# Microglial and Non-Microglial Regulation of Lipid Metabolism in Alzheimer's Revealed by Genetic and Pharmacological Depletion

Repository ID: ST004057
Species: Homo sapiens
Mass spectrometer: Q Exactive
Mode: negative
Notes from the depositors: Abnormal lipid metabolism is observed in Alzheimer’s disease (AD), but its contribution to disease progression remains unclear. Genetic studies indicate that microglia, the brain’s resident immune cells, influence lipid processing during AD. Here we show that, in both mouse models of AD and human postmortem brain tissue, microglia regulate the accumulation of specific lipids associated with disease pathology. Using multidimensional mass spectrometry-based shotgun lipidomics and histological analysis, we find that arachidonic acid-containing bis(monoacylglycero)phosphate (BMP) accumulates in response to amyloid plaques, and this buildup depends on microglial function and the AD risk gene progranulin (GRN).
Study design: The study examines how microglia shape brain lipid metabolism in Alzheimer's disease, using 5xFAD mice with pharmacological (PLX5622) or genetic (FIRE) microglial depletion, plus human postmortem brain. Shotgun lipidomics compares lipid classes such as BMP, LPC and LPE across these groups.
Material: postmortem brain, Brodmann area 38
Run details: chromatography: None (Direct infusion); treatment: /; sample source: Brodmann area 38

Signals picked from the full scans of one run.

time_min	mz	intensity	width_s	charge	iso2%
2.35	822.573	4.9e4	3	-	-
2.35	806.564	3.7e4	17	-	-
2.35	915.491	3.2e4	8	-	-
2.35	710.946	3.1e4	6	-	-
2.35	661.541	2.8e4	7	-	-
2.35	886.500	2.8e4	8	-	-
2.35	721.515	2.4e4	6	-	-
2.35	872.530	2.4e4	4	-	-
2.35	905.650	2.3e4	12	-	-
2.35	788.968	2.3e4	4	-	-
2.35	712.435	2.3e4	6	-	-
2.35	699.974	2.0e4	5	-	-
2.36	595.382	4.9e4	7	-	-
2.36	658.439	4.6e4	3	1	-
2.36	754.532	3.5e4	4	-	-
2.36	753.557	2.6e4	6	-	-
2.36	902.596	2.5e4	6	-	-
2.36	627.446	2.4e4	7	-	-
2.36	869.547	2.4e4	12	-	-
2.36	781.514	2.3e4	7	-	-
2.36	701.526	2.3e4	10	-	-
2.36	854.511	2.3e4	8	-	-
2.36	868.521	2.1e4	8	-	-
2.37	834.563	3.3e4	3	-	-
2.37	607.381	3.3e4	8	-	-
2.37	792.524	3.0e4	5	-	-
2.37	812.574	2.8e4	6	-	-
2.37	678.357	2.1e4	5	-	-
2.39	827.557	1.8e4	7	-	-
2.40	734.465	4.7e4	9	-	-
2.40	821.528	4.5e4	7	-	-
2.40	792.547	4.2e4	7	-	-
2.40	817.529	3.8e4	9	-	-
2.40	597.424	3.3e4	13	-	-
2.40	580.358	3.1e4	8	-	-
2.40	818.575	3.0e4	8	-	-
2.40	901.537	2.5e4	6	-	-
2.40	823.575	2.5e4	5	-	-
2.40	787.562	2.2e4	15	-	-
2.40	847.637	2.2e4	5	-	-
2.40	701.486	1.8e4	4	-	-
2.40	723.511	1.7e4	5	-	-
2.41	748.469	3.3e4	4	-	-
2.41	660.949	3.2e4	8	-	-
2.41	740.507	3.2e4	6	-	-
2.41	694.950	2.5e4	3	-	-
2.42	800.926	2.0e4	4	-	-
2.43	834.480	4.4e4	19	-	-
2.43	678.398	4.0e4	10	-	-
2.43	793.495	2.8e4	13	-	-
2.43	581.429	2.7e4	4	-	-
2.43	856.923	2.5e4	4	-	-
2.43	982.515	2.5e4	21	-	-
2.43	754.492	2.3e4	9	-	-
2.43	575.249	2.2e4	3	-	-
2.43	853.838	2.2e4	7	-	-
2.43	732.476	2.2e4	5	-	-
2.43	568.434	2.2e4	15	-	-
2.43	717.521	2.0e4	8	-	-
2.43	828.568	1.8e4	6	-	-
2.47	741.935	2.2e4	8	-	-
2.47	821.546	2.1e4	8	-	-
2.47	610.952	1.9e4	4	-	-
2.48	664.413	2.3e4	8	-	-
2.48	585.483	2.0e4	9	-	-
2.48	726.434	1.9e4	4	-	-
2.48	566.518	1.8e4	6	-	-
2.48	700.933	1.7e4	3	-	-
2.49	678.458	3.6e4	3	-	-
2.49	791.550	3.6e4	7	-	-
2.49	630.535	2.9e4	6	-	-
2.49	684.580	2.7e4	5	-	-
2.49	678.902	2.5e4	7	-	-
2.49	932.468	1.7e4	7	-	-
2.49	893.529	1.6e4	4	-	-
2.50	576.443	4.9e4	4	-	-
2.50	620.915	4.5e4	3	-	-
2.50	780.524	4.5e4	8	-	-
2.50	581.366	3.6e4	11	-	-
2.50	792.524	3.1e4	3	-	-
2.50	910.930	2.6e4	14	-	-
2.50	581.429	2.6e4	3	-	-
2.50	601.492	2.2e4	4	-	-
2.50	751.521	2.1e4	6	-	-
2.50	659.444	1.9e4	9	-	-
2.50	940.821	1.9e4	4	-	-
2.50	665.434	1.9e4	6	-	-
2.50	824.570	1.8e4	10	-	-
2.50	724.444	1.8e4	4	-	-
2.51	792.547	4.3e4	9	-	-
2.51	753.487	2.4e4	3	-	-
2.51	823.576	2.1e4	3	-	-
2.52	841.495	2.2e4	3	-	-
2.52	800.927	1.8e4	5	-	-
2.52	636.346	1.6e4	5	-	-
2.53	643.428	1.2e4	7	-	-
2.54	810.558	3.7e4	11	-	-
2.54	872.529	2.3e4	10	-	-
2.54	886.500	2.0e4	4	-	-
2.54	889.571	1.7e4	3	-	-
2.54	756.511	1.5e4	3	-	-
2.54	573.249	1.5e4	3	-	-
2.55	773.547	2.6e4	4	-	-
2.55	575.249	1.9e4	2	-	-
2.55	634.367	1.7e4	3	-	-
2.56	580.358	2.6e4	10	-	-
2.56	792.510	1.7e4	3	-	-
2.56	630.372	1.5e4	4	-	-
2.56	605.868	3.9e4	4	-	-
2.56	699.974	3.0e4	13	-	-
2.56	630.535	2.0e4	5	-	-
2.56	848.501	1.9e4	5	-	-
2.57	914.576	5.5e4	20	1	-
2.57	778.532	4.5e4	9	1	-
2.57	673.475	3.8e4	10	-	-
2.57	745.496	3.6e4	12	-	-
2.57	889.554	2.5e4	6	-	-
2.57	934.656	2.5e4	9	-	-
2.57	717.935	2.3e4	4	-	-
2.57	835.580	2.1e4	14	-	-
2.57	698.464	1.8e4	4	-	-
2.57	827.557	1.7e4	6	-	-
2.57	807.566	1.7e4	4	-	-
2.57	756.930	1.6e4	5	-	-
2.58	734.966	4.1e4	6	-	-
2.58	781.527	3.5e4	6	-	-
2.58	606.874	3.3e4	11	-	-
2.58	743.536	3.0e4	4	-	-
2.58	995.551	2.8e4	11	-	-
2.58	640.341	2.6e4	15	-	-
2.58	859.926	2.6e4	7	-	-
2.58	767.513	2.6e4	5	-	-
2.58	766.390	2.5e4	5	-	-
2.58	743.435	2.5e4	8	-	-
2.58	882.504	2.3e4	4	-	-
2.58	701.525	2.1e4	8	-	-
2.58	675.442	2.1e4	6	-	-
2.58	558.278	2.0e4	3	-	-
2.58	718.460	2.0e4	32	-	-
2.58	901.538	1.9e4	5	-	-
2.58	581.868	1.8e4	6	-	-
2.60	678.459	3.9e4	9	-	-
2.60	595.883	3.1e4	30	-	-
2.60	902.595	2.5e4	9	-	-
2.61	592.358	4.5e4	2	-	-
2.61	617.366	3.6e4	19	-	-
2.61	798.528	3.4e4	8	-	-
2.61	841.495	2.6e4	8	-	-
2.61	994.469	2.5e4	10	-	-
2.61	563.500	2.4e4	3	-	-
2.61	660.443	2.4e4	5	-	-
2.61	664.414	2.1e4	6	-	-
2.61	740.479	1.8e4	5	-	-
2.63	810.559	3.7e4	5	-	-
2.63	667.939	3.2e4	3	-	-
2.63	758.928	2.4e4	8	-	-
2.63	788.968	2.1e4	7	-	-
2.63	682.440	2.0e4	5	-	-
2.63	878.490	1.8e4	9	-	-
2.63	834.563	4.9e4	7	-	-
2.63	918.654	3.2e4	15	-	-
2.63	910.930	3.1e4	4	-	-
2.63	820.557	2.9e4	2	-	-
2.63	588.489	2.4e4	16	-	-
2.63	732.475	1.9e4	7	-	-
2.63	893.530	1.9e4	5	-	-
2.63	594.957	1.6e4	5	-	-
2.70	752.507	2.4e4	3	-	-
2.70	862.646	2.2e4	5	-	-
2.70	772.521	5.1e4	13	-	-
2.70	700.411	4.5e4	6	-	-
2.70	840.527	4.4e4	21	-	-
2.70	821.527	4.4e4	13	-	-
2.70	927.929	1.9e4	5	-	-
2.70	780.944	1.6e4	4	-	-
2.72	785.510	3.0e4	16	-	-
2.73	865.495	5.0e4	8	-	-
2.73	846.521	4.8e4	20	-	-
2.73	798.529	4.5e4	12	-	-
2.73	678.398	4.4e4	24	-	-
2.73	775.525	4.2e4	13	-	-
2.73	802.509	3.4e4	14	-	-
2.73	976.921	3.3e4	21	-	-
2.73	858.920	3.3e4	4	-	-
2.73	783.531	2.8e4	12	-	-
2.73	736.434	2.8e4	19	-	-
2.73	805.551	2.7e4	6	-	-
2.73	886.500	2.7e4	10	-	-
2.73	728.554	2.7e4	8	-	-
2.73	724.444	2.7e4	5	-	-
2.73	868.594	2.6e4	32	-	-
2.73	581.366	2.5e4	10	-	-
2.73	754.491	2.4e4	10	-	-
2.73	915.635	2.3e4	6	-	-
2.73	751.521	2.1e4	9	-	-
2.73	827.556	1.9e4	4	-	-
2.73	616.358	1.8e4	5	-	-
2.74	792.546	5.2e4	8	-	-
2.74	787.562	3.8e4	6	-	-
2.74	765.520	3.8e4	6	-	-
2.74	744.511	3.2e4	6	-	-
2.74	781.513	3.2e4	13	-	-
2.74	856.923	2.6e4	6	-	-
2.74	604.358	2.1e4	13	-	-
2.75	782.490	3.1e4	16	-	-
2.75	749.472	2.6e4	3	-	-
2.76	738.954	5.0e4	14	-	-
2.76	823.560	3.2e4	21	-	-
2.76	818.575	2.7e4	8	-	-
2.76	877.619	2.0e4	11	-	-
2.76	934.523	2.0e4	7	-	-
2.76	714.492	5.8e4	6	-	-
2.76	871.527	5.7e4	13	-	-
2.76	753.990	5.0e4	5	-	-
2.76	572.476	4.4e4	6	-	-
2.76	874.600	3.8e4	8	-	-
2.76	854.575	3.3e4	7	-	-
2.76	831.530	3.2e4	32	-	-
2.76	812.573	3.1e4	7	-	-
2.76	793.495	3.0e4	9	-	-
2.76	665.434	2.9e4	15	-	-
2.76	821.546	2.8e4	14	-	-
2.76	585.483	2.7e4	12	-	-
2.76	940.821	2.7e4	10	-	-
2.76	660.442	2.6e4	7	-	-
2.76	723.511	2.4e4	9	-	-
2.76	845.559	2.4e4	8	-	-
2.76	630.535	2.0e4	5	-	-
2.79	761.487	5.8e4	12	-	-
2.79	786.559	5.6e4	22	-	-
2.79	791.550	5.2e4	7	-	-
2.79	565.515	5.0e4	6	-	-
2.79	958.913	4.5e4	3	-	-
2.79	710.966	4.5e4	4	-	-
2.79	603.507	4.1e4	27	-	-
2.79	559.468	4.0e4	9	-	-
2.79	594.876	3.9e4	13	-	-
2.79	567.530	3.7e4	10	-	-
2.79	660.547	3.6e4	13	-	-
2.79	803.535	3.5e4	10	-	-
2.79	793.551	3.4e4	3	-	-
2.79	712.434	3.0e4	12	-	-
2.79	563.499	2.8e4	8	-	-
2.79	770.946	2.6e4	8	-	-
2.79	698.464	2.6e4	11	-	-
2.79	807.567	2.3e4	13	-	-
2.79	580.358	2.2e4	4	-	-
2.79	768.950	2.2e4	5	-	-
2.79	753.557	1.9e4	14	-	-
2.80	683.588	4.1e4	14	-	-
2.80	835.580	3.4e4	19	-	-
2.80	771.528	3.2e4	15	-	-
2.80	743.435	2.6e4	3	-	-
2.80	608.947	2.3e4	8	-	-
2.80	604.860	2.1e4	5	-	-
2.80	902.945	1.6e4	6	-	-
2.81	795.529	2.5e4	14	-	-
2.82	752.507	1.8e4	7	-	-
2.83	805.514	5.7e4	4	-	-
2.83	834.480	5.0e4	15	-	-
2.83	876.929	4.7e4	16	-	-
2.83	772.542	4.2e4	7	1	-
2.83	699.974	3.7e4	12	-	-
2.83	743.536	3.0e4	15	-	-
2.83	846.543	2.9e4	5	-	-
2.83	672.875	2.8e4	7	-	-
2.83	604.358	2.8e4	13	-	-
2.83	783.531	2.8e4	8	-	-
2.83	889.571	2.7e4	17	-	-
2.83	682.471	2.6e4	5	-	-
2.83	779.535	2.2e4	5	-	-
2.83	636.346	1.8e4	4	-	-
2.84	725.932	5.7e4	4	-	-
2.84	822.555	5.5e4	12	-	-
2.84	556.312	5.3e4	16	-	-
2.84	806.490	4.6e4	15	-	-
2.84	702.509	2.4e4	13	-	-
2.84	634.367	2.3e4	6	-	-
2.84	664.413	1.9e4	3	-	-
2.84	844.598	1.7e4	6	-	-
2.84	724.522	1.6e4	5	-	-
2.85	776.516	3.0e4	3	-	-
2.85	770.499	1.8e4	4	-	-
2.86	844.556	5.4e4	13	-	-
2.86	752.004	5.1e4	11	-	-
2.86	810.558	4.8e4	4	-	-
2.86	914.631	3.7e4	13	-	-
2.86	934.934	3.7e4	20	-	-
2.86	582.278	3.7e4	5	-	-
2.86	794.943	3.2e4	20	-	-
2.86	617.366	2.5e4	2	2	-
2.86	736.386	2.5e4	4	-	-
2.86	586.309	2.4e4	34	-	-
2.86	684.581	2.1e4	9	-	-
2.87	747.973	5.6e4	5	-	-
2.87	792.548	5.2e4	15	-	-
2.87	564.531	4.2e4	4	-	-
2.87	902.533	3.1e4	14	-	-
2.87	577.250	2.5e4	10	-	-
2.87	975.913	2.3e4	4	-	-
2.87	610.951	2.0e4	6	-	-
2.88	600.489	5.7e4	5	-	-
2.88	931.492	4.8e4	13	-	-
2.88	851.520	4.1e4	13	-	-
2.88	701.413	2.8e4	2	-	-
2.88	767.558	2.3e4	3	-	-
2.91	753.556	1.7e4	3	-	-
2.92	593.366	5.1e4	14	2	-
2.92	823.525	4.6e4	20	-	-
2.92	904.940	3.2e4	8	-	-
2.92	575.942	2.7e4	5	-	-
2.92	582.373	2.3e4	4	-	-
2.92	667.938	2.0e4	3	-	-
2.92	826.427	1.8e4	3	-	-
2.93	936.930	5.6e4	21	-	-
2.93	606.874	4.1e4	9	-	-
2.93	710.945	3.7e4	18	-	-
2.93	915.490	3.6e4	7	-	-
2.93	593.445	3.5e4	6	-	-
2.93	660.949	3.5e4	20	-	-
2.93	721.515	3.0e4	30	-	-
2.93	592.860	2.8e4	6	-	-
2.93	804.948	2.4e4	16	-	-
2.93	634.942	2.0e4	7	-	-
2.93	558.278	1.9e4	10	-	-
2.93	660.443	1.9e4	4	-	-
2.93	847.637	1.9e4	4	-	-
2.93	848.501	1.5e4	6	-	-
2.94	605.366	5.0e4	7	-	-
2.94	762.996	4.6e4	12	-	-
2.94	782.528	4.4e4	7	-	-
2.94	722.464	3.6e4	12	2	-
2.94	792.524	3.6e4	14	-	-
2.94	790.495	2.9e4	14	-	-
2.94	567.945	2.9e4	8	-	-
2.94	776.517	2.8e4	8	-	-
2.94	701.487	2.5e4	4	-	-
2.94	982.514	2.3e4	15	-	-
2.94	657.528	2.3e4	6	-	-
2.94	995.550	1.9e4	4	-	-
2.94	932.468	1.7e4	8	-	-
2.95	616.357	2.4e4	4	-	-
2.96	994.935	5.7e4	7	-	-
2.96	701.506	5.4e4	20	-	-
2.96	803.556	5.3e4	7	-	-
2.96	982.834	5.2e4	7	-	-
2.96	716.517	5.1e4	14	-	-
2.96	904.643	4.1e4	6	-	-
2.96	674.361	4.0e4	7	-	-
2.96	758.492	4.0e4	6	-	-
2.96	749.473	4.0e4	7	-	-
2.96	643.549	3.6e4	12	-	-
2.96	766.564	3.5e4	34	-	-
2.96	905.510	3.0e4	12	-	-
2.96	736.387	3.0e4	4	-	-
2.96	838.585	2.9e4	23	-	-
2.96	818.575	2.8e4	11	-	-
2.96	878.490	2.7e4	8	-	-
2.96	562.515	2.5e4	23	-	-
2.96	743.536	2.4e4	4	-	-
2.96	580.358	2.3e4	7	-	-
2.97	851.556	5.6e4	5	-	-
2.97	759.530	5.6e4	12	-	-
2.97	868.943	5.3e4	12	-	-
2.97	870.939	5.2e4	20	-	-
2.97	678.459	5.1e4	21	-	-
2.97	710.463	5.0e4	7	-	-
2.97	795.566	5.0e4	7	-	-
2.97	918.826	5.0e4	12	-	-
2.97	822.572	5.0e4	6	1	61
2.97	699.471	4.8e4	4	-	-
2.97	769.495	4.8e4	7	-	-
2.97	796.506	4.7e4	18	-	-
2.97	752.555	4.6e4	6	-	-
2.97	722.508	4.4e4	7	-	-
2.97	826.509	4.3e4	12	1	-
2.97	892.525	4.3e4	15	-	-
2.97	802.952	4.3e4	5	-	-
2.97	595.381	4.3e4	8	-	-
2.97	787.848	4.2e4	3	-	-
2.97	617.867	4.0e4	4	-	-
2.97	723.450	3.8e4	21	-	-
2.97	752.842	3.8e4	12	-	-
2.97	587.366	3.8e4	10	-	-
2.97	921.646	3.8e4	6	-	-
2.97	556.299	3.7e4	7	-	-
2.97	629.541	3.6e4	4	-	-
2.97	694.950	3.4e4	6	-	-
2.97	577.436	3.4e4	7	-	-
2.97	581.429	3.2e4	7	-	-
2.97	900.513	3.1e4	6	-	-
2.97	901.537	3.1e4	10	-	-
2.97	661.541	3.0e4	6	-	-
2.97	563.500	3.0e4	3	-	-
2.97	868.522	3.0e4	9	-	-
2.97	701.525	2.8e4	11	-	-
2.97	869.546	2.8e4	23	-	-
2.97	620.860	2.6e4	10	-	-
2.97	914.495	2.6e4	6	-	-
2.97	963.482	2.3e4	6	-	-
